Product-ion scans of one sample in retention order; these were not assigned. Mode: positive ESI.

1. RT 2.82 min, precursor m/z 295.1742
84.086; 31%
86.101; 34%
107.054; 10%
110.075; 10%
119.051; 10%
130.092; 15%
136.066; 100%
141.107; 11%
147.117; 11%
164.097; 37%

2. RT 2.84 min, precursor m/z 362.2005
84.049; 18%
86.101; 38%
102.059; 26%
110.076; 16%
132.107; 24%
140.075; 62%
168.069; 18%
197.134; 22%
203.106; 100%
243.139; 31%

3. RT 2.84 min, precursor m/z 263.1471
70.071; 22%
86.102; 10%
107.055; 14%
110.075; 22%
120.086; 11%
129.107; 10%
142.068; 33%
170.064; 100%
171.068; 11%
188.074; 36%

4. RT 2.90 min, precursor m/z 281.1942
84.086; 8%
86.101; 22%
110.075; 9%
120.085; 7%
130.090; 6%
137.064; 100%
138.067; 10%
149.028; 9%
181.054; 9%
225.079; 10%

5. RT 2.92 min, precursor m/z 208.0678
116.054; 9%
134.064; 15%
144.049; 23%
148.043; 3%
162.059; 100%
163.062; 11%

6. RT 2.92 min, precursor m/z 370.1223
84.086; 5%
86.102; 10%
110.076; 13%
129.106; 5%
136.080; 13%
162.059; 100%
163.062; 12%
190.054; 17%
204.068; 5%
208.064; 9%

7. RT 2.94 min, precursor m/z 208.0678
116.054; 12%
134.064; 17%
144.049; 25%
148.043; 8%
162.059; 100%
163.062; 9%

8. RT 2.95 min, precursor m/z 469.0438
162.059; 30%
236.002; 42%
353.060; 24%
379.040; 45%
381.055; 22%
395.037; 37%
397.050; 100%
398.054; 30%
399.065; 55%
423.030; 51%

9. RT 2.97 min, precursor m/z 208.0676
116.054; 14%
134.064; 17%
144.049; 27%
148.044; 9%
162.059; 100%
163.062; 9%

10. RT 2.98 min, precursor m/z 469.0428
162.059; 31%
236.004; 35%
353.061; 23%
379.040; 41%
381.056; 21%
395.037; 33%
397.051; 100%
398.054; 24%
399.065; 56%
423.030; 46%

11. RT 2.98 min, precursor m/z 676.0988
381.053; 7%
397.051; 14%
399.067; 13%
423.030; 22%
425.044; 12%
451.026; 10%
467.041; 7%
469.035; 100%
470.038; 27%
471.039; 6%

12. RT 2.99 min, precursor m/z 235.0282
116.054; 16%
134.064; 19%
144.049; 29%
146.064; 12%
148.044; 13%
162.059; 100%
190.052; 9%
208.009; 16%
217.994; 12%
226.021; 9%

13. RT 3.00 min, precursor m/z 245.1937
69.076; 10%
84.085; 11%
86.101; 100%
162.059; 85%
192.039; 12%
202.021; 13%
210.048; 12%
220.031; 9%
228.059; 9%
238.043; 22%

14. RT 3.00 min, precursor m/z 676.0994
162.059; 6%
397.051; 20%
398.052; 7%
399.066; 16%
423.031; 22%
425.046; 12%
451.023; 7%
467.045; 6%
469.034; 100%
470.038; 29%

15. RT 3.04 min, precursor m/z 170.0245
92.056; 50%
109.973; 46%
116.054; 24%
127.983; 18%
133.055; 21%
144.047; 22%
145.057; 25%
148.042; 100%
161.052; 51%
162.059; 58%

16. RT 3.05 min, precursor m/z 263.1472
70.071; 5%
72.086; 6%
103.059; 9%
116.075; 21%
120.085; 100%
121.088; 8%
177.068; 7%
203.049; 6%
221.060; 12%
247.075; 7%

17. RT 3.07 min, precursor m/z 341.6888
86.101; 32%
110.076; 100%
116.076; 13%
120.084; 11%
129.106; 13%
141.107; 18%
156.082; 14%
162.059; 55%
267.112; 11%
324.137; 13%

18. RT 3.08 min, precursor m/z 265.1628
70.070; 6%
72.086; 18%
103.059; 13%
110.075; 5%
116.075; 17%
120.085; 100%
121.087; 9%
166.089; 7%
177.066; 4%

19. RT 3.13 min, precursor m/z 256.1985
82.071; 4%
94.071; 5%
96.085; 7%
108.085; 7%
192.180; 4%
220.173; 52%
221.177; 9%
225.057; 6%
238.184; 100%
239.187; 14%

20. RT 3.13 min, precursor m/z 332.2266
72.086; 9%
101.076; 9%
105.061; 14%
128.112; 16%
129.107; 9%
132.049; 82%
173.132; 100%
174.135; 9%
244.111; 28%
330.122; 38%

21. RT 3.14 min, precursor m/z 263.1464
70.071; 10%
84.086; 5%
86.102; 5%
103.059; 13%
110.077; 8%
116.075; 28%
120.085; 100%
121.088; 8%
190.053; 4%

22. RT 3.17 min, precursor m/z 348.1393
70.071; 32%
86.101; 38%
110.076; 46%
120.084; 31%
132.047; 53%
187.113; 68%
244.111; 44%
329.113; 37%
330.123; 100%
331.130; 37%

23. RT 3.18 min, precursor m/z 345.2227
72.086; 35%
86.101; 47%
110.076; 26%
133.090; 20%
141.106; 23%
166.089; 25%
169.099; 25%
187.111; 100%
201.127; 34%
212.095; 38%

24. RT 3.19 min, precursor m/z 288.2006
72.086; 55%
86.102; 47%
129.106; 28%
132.106; 82%
143.121; 55%
170.100; 100%
171.103; 20%
180.083; 21%
189.127; 31%
216.107; 23%

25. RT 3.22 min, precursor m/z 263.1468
70.071; 6%
84.086; 4%
103.059; 9%
116.075; 26%
120.085; 100%
121.089; 8%
150.058; 4%
179.085; 3%
234.128; 16%
235.129; 5%

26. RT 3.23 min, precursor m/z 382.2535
86.101; 17%
110.076; 100%
120.086; 22%
136.080; 10%
146.064; 100%
147.069; 19%
173.130; 12%
178.137; 40%
192.069; 62%
223.159; 74%

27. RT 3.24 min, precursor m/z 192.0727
91.059; 3%
118.069; 7%
128.054; 50%
129.054; 5%
132.049; 9%
146.064; 100%
147.068; 11%

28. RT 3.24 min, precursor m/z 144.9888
62.935; 73%
64.933; 28%
91.059; 11%
117.060; 6%
121.970; 100%
123.969; 44%
128.053; 77%
129.050; 24%
131.966; 23%
133.963; 9%

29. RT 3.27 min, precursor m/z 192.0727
118.069; 6%
128.054; 47%
129.055; 6%
132.049; 14%
146.064; 100%
147.067; 10%

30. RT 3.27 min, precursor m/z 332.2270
72.087; 33%
86.101; 28%
123.048; 33%
132.106; 30%
146.065; 52%
173.133; 47%
187.146; 25%
220.010; 100%
233.152; 34%
238.018; 28%

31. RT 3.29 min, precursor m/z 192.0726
118.069; 5%
128.054; 48%
129.055; 6%
132.049; 20%
146.064; 100%
147.067; 10%

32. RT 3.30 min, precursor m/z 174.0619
91.060; 7%
104.053; 11%
118.069; 7%
128.054; 100%
129.056; 12%
132.049; 36%
146.064; 76%
147.068; 8%

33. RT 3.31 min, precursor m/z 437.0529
120.084; 22%
146.064; 28%
220.008; 53%
347.051; 31%
349.065; 16%
363.046; 48%
365.062; 100%
366.065; 22%
367.074; 55%
391.040; 24%

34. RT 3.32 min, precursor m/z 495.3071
112.117; 27%
129.143; 19%
155.122; 42%
225.094; 29%
350.177; 17%
421.214; 39%
452.256; 31%
466.271; 100%
467.275; 35%
478.272; 47%

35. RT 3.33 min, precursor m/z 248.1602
84.086; 18%
91.059; 10%
107.053; 31%
112.117; 25%
113.076; 11%
131.053; 13%
155.123; 55%
210.071; 16%
225.095; 100%
226.096; 15%

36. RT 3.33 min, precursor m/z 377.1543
86.102; 14%
110.074; 12%
120.086; 27%
129.106; 9%
166.092; 16%
172.091; 14%
216.079; 9%
243.092; 100%
244.097; 16%
377.149; 24%

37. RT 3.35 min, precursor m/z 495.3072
112.117; 24%
129.143; 15%
155.122; 36%
225.094; 25%
350.176; 15%
421.214; 35%
452.256; 34%
466.272; 100%
467.274; 36%
478.271; 42%

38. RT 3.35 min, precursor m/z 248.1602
84.086; 12%
91.059; 9%
107.053; 13%
112.116; 21%
113.075; 12%
131.054; 9%
155.122; 60%
210.071; 12%
225.094; 100%
226.097; 19%

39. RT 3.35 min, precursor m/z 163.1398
89.045; 12%
105.049; 11%
109.974; 16%
116.053; 49%
117.061; 13%
128.052; 26%
129.060; 16%
132.048; 100%
144.048; 44%
146.065; 20%

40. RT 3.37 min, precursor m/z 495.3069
112.117; 25%
129.143; 17%
155.122; 40%
225.094; 28%
350.178; 18%
421.214; 40%
452.256; 30%
466.272; 100%
467.275; 34%
478.272; 43%

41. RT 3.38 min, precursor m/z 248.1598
84.086; 14%
91.059; 10%
107.053; 10%
112.116; 22%
113.076; 11%
131.054; 10%
155.122; 56%
210.071; 14%
225.095; 100%
226.098; 18%

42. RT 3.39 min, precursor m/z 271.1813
84.086; 16%
107.054; 100%
112.116; 42%
113.076; 13%
135.048; 15%
150.071; 49%
155.122; 56%
163.080; 17%
165.095; 27%
191.074; 46%

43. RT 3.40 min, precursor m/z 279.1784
69.076; 11%
86.101; 100%
87.104; 6%
107.054; 5%
110.076; 7%
120.085; 42%
149.028; 13%
166.090; 12%
167.111; 7%
191.074; 8%

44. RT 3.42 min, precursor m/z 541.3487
86.100; 47%
110.075; 31%
120.086; 22%
136.080; 34%
191.074; 100%
200.145; 26%
215.144; 23%
228.136; 24%
265.158; 26%
377.258; 55%

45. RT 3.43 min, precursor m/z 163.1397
91.059; 33%
94.070; 43%
104.055; 39%
116.054; 23%
117.061; 14%
118.069; 48%
119.054; 14%
122.064; 100%
132.048; 15%
146.064; 45%

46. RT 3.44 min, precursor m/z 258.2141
70.070; 3%
95.091; 5%
222.188; 35%
223.192; 4%
240.199; 100%
241.202; 14%

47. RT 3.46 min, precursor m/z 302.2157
86.101; 100%
132.105; 23%
143.122; 82%
166.983; 45%
184.993; 38%
195.013; 57%
208.993; 28%
213.025; 15%
239.003; 35%
257.014; 22%

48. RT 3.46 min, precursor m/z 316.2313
86.102; 100%
87.105; 9%
109.106; 10%
120.084; 9%
121.069; 36%
132.107; 14%
146.066; 12%
157.137; 90%
188.074; 9%
250.992; 9%

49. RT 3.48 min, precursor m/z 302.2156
86.101; 73%
143.122; 57%
166.982; 79%
177.004; 31%
184.993; 64%
195.013; 100%
208.993; 51%
213.024; 25%
239.003; 52%
257.015; 28%

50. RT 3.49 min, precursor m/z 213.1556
79.060; 13%
83.054; 7%
91.060; 9%
93.074; 26%
105.074; 5%
107.090; 21%
133.104; 13%
135.122; 100%
136.124; 10%
149.139; 5%

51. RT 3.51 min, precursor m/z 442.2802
72.086; 5%
107.054; 10%
205.137; 17%
206.121; 100%
207.125; 13%
220.137; 7%
276.210; 13%
277.195; 16%
294.221; 11%
425.246; 9%

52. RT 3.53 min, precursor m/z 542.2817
86.102; 42%
187.147; 47%
218.106; 69%
265.158; 100%
269.153; 44%
279.174; 91%
295.168; 80%
313.180; 89%
331.191; 47%
458.231; 57%

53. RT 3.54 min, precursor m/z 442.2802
72.086; 5%
107.054; 10%
205.137; 17%
206.121; 100%
207.125; 14%
220.137; 7%
276.211; 11%
277.195; 15%
294.221; 10%
425.246; 7%

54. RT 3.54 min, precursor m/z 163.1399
89.043; 32%
89.064; 23%
90.953; 13%
91.057; 10%
92.054; 8%
116.054; 100%
117.056; 7%
120.049; 11%
134.065; 20%
144.048; 52%

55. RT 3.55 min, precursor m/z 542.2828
187.148; 56%
200.095; 49%
218.107; 53%
236.117; 97%
265.159; 100%
269.153; 42%
279.174; 100%
295.168; 64%
313.179; 67%
458.231; 70%

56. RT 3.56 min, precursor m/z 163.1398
89.043; 52%
89.065; 23%
90.953; 6%
107.054; 11%
116.053; 100%
117.058; 9%
120.049; 7%
134.065; 19%
144.048; 59%
145.051; 9%

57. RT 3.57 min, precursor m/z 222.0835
116.054; 7%
134.065; 12%
144.048; 16%
148.043; 6%
162.059; 100%
163.061; 9%

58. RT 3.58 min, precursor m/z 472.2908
137.064; 18%
205.137; 15%
206.121; 98%
235.147; 19%
236.131; 100%
237.135; 16%
277.194; 19%
306.221; 16%
307.205; 18%
455.256; 19%

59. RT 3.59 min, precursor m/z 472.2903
137.064; 23%
205.137; 15%
206.121; 100%
235.147; 19%
236.132; 98%
237.134; 17%
277.194; 17%
306.221; 14%
307.205; 17%
455.256; 17%

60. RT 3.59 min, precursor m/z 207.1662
73.070; 22%
118.069; 53%
130.069; 100%
131.073; 17%
132.085; 10%
142.069; 13%
143.073; 13%
144.083; 17%
146.066; 25%
170.063; 23%

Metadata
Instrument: impact
Study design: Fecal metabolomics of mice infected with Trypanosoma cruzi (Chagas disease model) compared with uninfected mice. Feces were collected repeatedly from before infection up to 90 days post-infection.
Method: LC-MS C18 positive ESI, maXis Impact
Run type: pooled QC
